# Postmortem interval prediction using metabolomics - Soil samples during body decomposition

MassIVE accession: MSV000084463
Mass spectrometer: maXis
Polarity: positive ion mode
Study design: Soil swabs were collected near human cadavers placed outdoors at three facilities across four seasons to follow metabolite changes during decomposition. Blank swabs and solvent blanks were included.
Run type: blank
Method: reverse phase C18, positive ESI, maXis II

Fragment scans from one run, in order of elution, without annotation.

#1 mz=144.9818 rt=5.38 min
strong (>30%): 121.964
medium (5-30%): 122.975 100.068 133.956 131.957 122.019 123.965

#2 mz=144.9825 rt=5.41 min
strong (>30%): 144.981 121.966
medium (5-30%): 131.956 123.962 122.020

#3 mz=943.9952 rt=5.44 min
strong (>30%): 943.987
medium (5-30%): 596.716 630.836 546.185 867.040 657.383 134.997 320.169 854.941 464.726 690.140 337.095 403.273 924.928

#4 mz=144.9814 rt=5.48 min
strong (>30%): 144.978 121.958 121.971
medium (5-30%): 122.024

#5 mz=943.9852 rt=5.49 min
strong (>30%): 943.986
medium (5-30%): 187.147 608.906 454.999 337.114 355.183 397.893 464.984
weak (<5%): 464.868 643.750 221.761 295.350 905.030

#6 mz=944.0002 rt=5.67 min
strong (>30%): 944.001
medium (5-30%): 337.096 738.012 326.988 238.922 455.039 628.788 363.025 452.973 829.922 416.805
weak (<5%): 719.298 905.967 898.914

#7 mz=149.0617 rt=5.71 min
strong (>30%): 105.035

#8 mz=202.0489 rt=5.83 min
strong (>30%): 202.049
medium (5-30%): 167.100 145.122 136.865

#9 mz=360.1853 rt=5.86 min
strong (>30%): 163.075
medium (5-30%): 163.037 164.075 105.031 259.153
weak (<5%): 209.092 163.171

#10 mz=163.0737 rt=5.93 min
strong (>30%): 163.078 105.034
medium (5-30%): 83.804

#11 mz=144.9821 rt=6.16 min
strong (>30%): 144.979 121.965
medium (5-30%): 131.957 122.978 121.935 121.924 132.971
weak (<5%): 80.052

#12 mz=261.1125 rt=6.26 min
strong (>30%): 202.073 99.988 164.085 238.996 185.057 214.868 243.166

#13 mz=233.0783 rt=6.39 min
strong (>30%): 161.999

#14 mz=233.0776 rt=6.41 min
strong (>30%): 230.931 215.131

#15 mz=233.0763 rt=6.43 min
strong (>30%): 226.879 112.366

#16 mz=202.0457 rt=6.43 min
strong (>30%): 202.045
medium (5-30%): 169.083 185.095 183.136

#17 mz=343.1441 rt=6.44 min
strong (>30%): 163.073 163.052
medium (5-30%): 105.031 164.077 162.981 341.109 209.020 217.070 268.088
weak (<5%): 263.920 221.110 164.051 106.039 164.936

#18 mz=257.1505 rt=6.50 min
strong (>30%): 257.152
medium (5-30%): 117.091 187.145 239.117 140.895 191.066 162.003 111.079

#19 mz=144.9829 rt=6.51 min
strong (>30%): 121.965 123.966
medium (5-30%): 103.952 131.959 123.948 105.955

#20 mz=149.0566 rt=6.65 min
strong (>30%): 149.059
medium (5-30%): 105.036 124.966 105.019

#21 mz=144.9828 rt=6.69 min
strong (>30%): 121.969 144.981
medium (5-30%): 123.968
weak (<5%): 122.978

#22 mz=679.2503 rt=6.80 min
strong (>30%): 365.135 337.103
medium (5-30%): 366.136 338.108
weak (<5%): 337.031 195.016 367.142 339.097 339.127 270.886 383.117 210.059 366.031 367.117

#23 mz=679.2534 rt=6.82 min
strong (>30%): 365.137 337.109
medium (5-30%): 366.139 338.106
weak (<5%): 367.148 249.087 365.003 330.172 312.361 364.204 338.028 339.110 563.439 381.136

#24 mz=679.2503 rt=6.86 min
strong (>30%): 365.136 337.101
medium (5-30%): 366.135 367.142 338.107 338.044
weak (<5%): 368.038 335.806 233.060 353.089 335.108 368.124 634.797 542.826

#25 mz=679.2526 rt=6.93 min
strong (>30%): 365.132 337.102
medium (5-30%): 366.131 338.103
weak (<5%): 365.003 367.146 177.112 163.111 242.298 366.049 288.204 200.951 226.895 339.117

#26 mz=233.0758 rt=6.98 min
strong (>30%): 233.078
medium (5-30%): 205.132

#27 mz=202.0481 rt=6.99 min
strong (>30%): 202.051
medium (5-30%): 117.955 185.112

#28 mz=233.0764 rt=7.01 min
strong (>30%): 233.078
medium (5-30%): 101.049

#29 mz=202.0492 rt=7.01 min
strong (>30%): 202.048
medium (5-30%): 184.098 177.945 174.036

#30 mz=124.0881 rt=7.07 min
strong (>30%): 124.088 123.966
medium (5-30%): 124.070 123.093
